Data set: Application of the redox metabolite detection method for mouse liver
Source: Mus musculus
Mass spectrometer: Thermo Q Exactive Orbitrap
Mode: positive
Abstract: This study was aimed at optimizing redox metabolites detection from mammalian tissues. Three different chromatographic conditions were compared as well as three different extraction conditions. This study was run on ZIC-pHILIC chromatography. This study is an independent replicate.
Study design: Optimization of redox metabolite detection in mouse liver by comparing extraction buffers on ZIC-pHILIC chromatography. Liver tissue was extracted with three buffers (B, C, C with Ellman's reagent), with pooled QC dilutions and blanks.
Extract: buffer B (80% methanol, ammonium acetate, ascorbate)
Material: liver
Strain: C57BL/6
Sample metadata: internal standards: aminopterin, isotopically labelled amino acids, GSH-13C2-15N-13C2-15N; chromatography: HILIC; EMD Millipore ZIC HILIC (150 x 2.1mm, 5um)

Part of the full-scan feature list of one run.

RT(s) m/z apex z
990 180.102 2.0e4 -
992 231.159 2.0e4 -
993 124.076 2.2e4 -
993 247.227 2.0e4 -
993 223.064 1.9e4 -
995 137.096 2.2e4 -
995 179.128 2.2e4 -
998 212.165 2.1e4 -
999 194.154 2.3e4 -
999 208.133 1.8e4 -
1001 335.907 2.5e4 -
1001 350.326 1.9e4 -
1002 139.018 1.5e5 -
1002 550.217 2.7e4 -
1002 226.097 2.6e4 -
1002 131.086 2.2e4 -
1002 235.154 2.0e4 -
1002 362.210 1.9e4 -
1004 162.113 7.5e4 -
1004 204.123 6.7e4 -
1004 137.046 4.8e4 -
1004 219.971 2.2e4 -
1004 112.076 2.0e4 -
1004 294.206 2.0e4 -
1004 129.102 1.9e4 -
1004 113.071 1.8e4 -
1005 213.185 2.2e4 -
1005 218.139 1.9e4 -
1007 111.055 3.4e4 -
1007 159.065 2.7e4 -
1007 114.055 2.3e4 -
1007 99.055 2.1e4 -
1007 180.102 2.0e4 -
1008 143.154 2.0e4 -
1008 108.044 2.0e4 -
1008 218.984 1.9e4 -
1010 159.149 2.1e4 -
1010 412.850 2.0e4 -
1011 147.077 3.3e4 -
1011 104.107 2.6e4 -
1011 314.147 2.2e4 -
1011 294.122 2.0e4 -
1013 84.044 2.4e4 -
1013 340.915 2.3e4 -
1013 156.113 2.1e4 -
1014 182.165 2.4e4 -
1014 759.220 1.9e4 -
1014 155.082 1.9e4 -
1016 251.047 2.4e4 -
1016 168.113 2.2e4 -
1017 260.912 2.5e4 -
1017 424.363 2.1e4 -
1017 200.201 1.9e4 -
1020 327.078 2.7e4 -
1020 444.331 2.5e4 -
1020 125.038 2.0e4 -
1020 400.856 1.9e4 -
1022 340.267 5.3e4 -
1022 280.983 4.3e4 -
1022 413.884 3.3e4 -
1022 438.841 2.6e4 -
1022 215.164 2.5e4 -
1022 221.138 2.1e4 -
1022 526.431 2.1e4 -
1022 350.326 2.0e4 -
1024 165.113 2.6e4 -
1024 317.149 2.0e4 -
1024 153.102 2.0e4 -
1024 201.087 1.9e4 -
1025 132.077 3.2e4 -
1025 230.140 2.7e4 -
1027 342.139 8.4e4 -
1027 309.129 6.3e4 -
1027 323.144 5.0e4 -
1027 364.121 4.8e4 -
1027 256.983 4.1e4 -
1027 173.092 3.9e4 -
1027 305.134 3.6e4 -
1027 221.017 3.2e4 -
1027 139.098 2.0e4 -
1027 200.128 1.9e4 -
1028 139.018 1.5e5 -
1028 208.118 4.9e4 -
1028 140.107 2.4e4 -
1028 380.241 2.3e4 -
1028 170.129 2.0e4 -
1030 319.150 6.1e4 -
1030 136.076 2.4e4 -
1030 266.123 2.0e4 -
1030 187.097 2.0e4 -
1030 118.050 1.9e4 -
1031 517.429 2.0e4 -
1031 203.223 1.9e4 -
1033 188.129 2.5e4 -
1033 138.066 2.3e4 -
1033 166.086 2.3e4 -
1033 125.038 1.9e4 -
1034 154.098 2.9e4 -
1034 129.091 1.9e4 -
1037 139.018 1.3e5 -
1037 311.945 3.6e4 -
1037 122.096 2.1e4 -
1037 146.081 1.9e4 -
1039 231.159 1.9e4 -
1039 172.141 1.8e4 -
1040 179.128 2.3e4 -
1040 476.198 1.9e4 -
1040 140.959 1.9e4 -
1042 346.982 3.2e4 -
1042 232.154 2.2e4 -
1042 137.082 1.9e4 -
1042 262.166 1.9e4 -
1043 184.133 2.3e4 -
1043 415.211 2.2e4 -
1043 195.138 1.9e4 -
1045 294.206 2.4e4 -
1046 191.128 2.4e4 -
1046 234.134 2.0e4 -
1048 418.893 2.2e4 -
1049 220.920 2.4e4 -
1049 177.113 2.2e4 -
1049 159.149 2.1e4 -
1051 183.138 2.0e4 -
1052 375.902 2.8e4 -
1054 233.968 7.6e4 -
1054 126.055 7.0e4 -
1054 129.139 2.0e4 -
1057 74.098 3.7e4 -
1057 131.086 2.1e4 -
1058 213.185 2.1e4 -
1058 664.462 2.0e4 -
1058 453.903 2.0e4 -
1060 285.200 2.4e4 -
1060 239.103 2.1e4 -
1060 400.856 2.1e4 -
1060 113.071 2.0e4 -
1061 139.018 1.4e5 -
1061 327.116 3.7e4 -
1061 258.110 2.6e4 -
1061 375.925 2.4e4 -
1063 274.994 8.2e4 -
1063 257.967 5.2e4 -
1063 460.269 2.2e4 -
1063 251.047 2.0e4 -
1063 412.850 1.9e4 -
1064 193.159 2.0e4 -
1067 374.903 1.2e5 -
1067 139.050 6.2e4 -
1067 222.965 2.7e4 -
1067 251.070 2.4e4 -
1067 84.044 2.1e4 -
1067 155.070 2.0e4 -
1067 302.869 1.9e4 -
1067 140.959 1.9e4 -
1069 181.939 3.8e4 -
1069 612.181 2.1e4 -
1070 197.017 1.3e5 -
1070 284.197 1.0e5 -
1070 319.150 5.1e4 -
1070 323.145 3.7e4 -
1070 188.129 2.7e4 -
1070 153.066 2.2e4 -
1070 219.971 2.0e4 -
1070 153.132 1.9e4 -
1072 342.139 6.0e4 -
1072 309.129 3.7e4 -
1072 234.134 2.0e4 -
1073 452.881 2.8e4 -
1073 165.113 2.4e4 -
1073 125.038 2.1e4 -
1073 208.133 1.9e4 -
1075 297.960 1.1e5 -
1075 212.165 2.2e4 -
1076 167.082 2.5e4 -
1078 156.102 2.9e4 -
1078 155.082 2.1e4 -
1078 128.082 1.9e4 -
1079 352.921 3.3e4 -
1079 250.994 2.7e4 -
1079 164.136 2.4e4 -
1079 148.025 2.2e4 -
1081 179.990 2.3e4 -
1081 231.159 1.9e4 -
1084 158.165 8.3e4 -
1084 526.431 2.1e4 -
1084 155.990 2.1e4 -
1084 232.155 2.0e4 -
1084 127.050 1.9e4 -
1084 108.044 1.9e4 -
1085 300.923 2.9e4 -
1085 335.907 2.5e4 -
1085 187.097 2.0e4 -
1085 142.098 1.8e4 -
1087 274.944 8.3e4 -
1087 375.937 5.3e4 -
1087 230.175 2.7e4 -
1087 444.332 1.9e4 -
1087 88.112 1.9e4 -
1087 124.076 1.8e4 -
1088 129.091 1.9e4 -
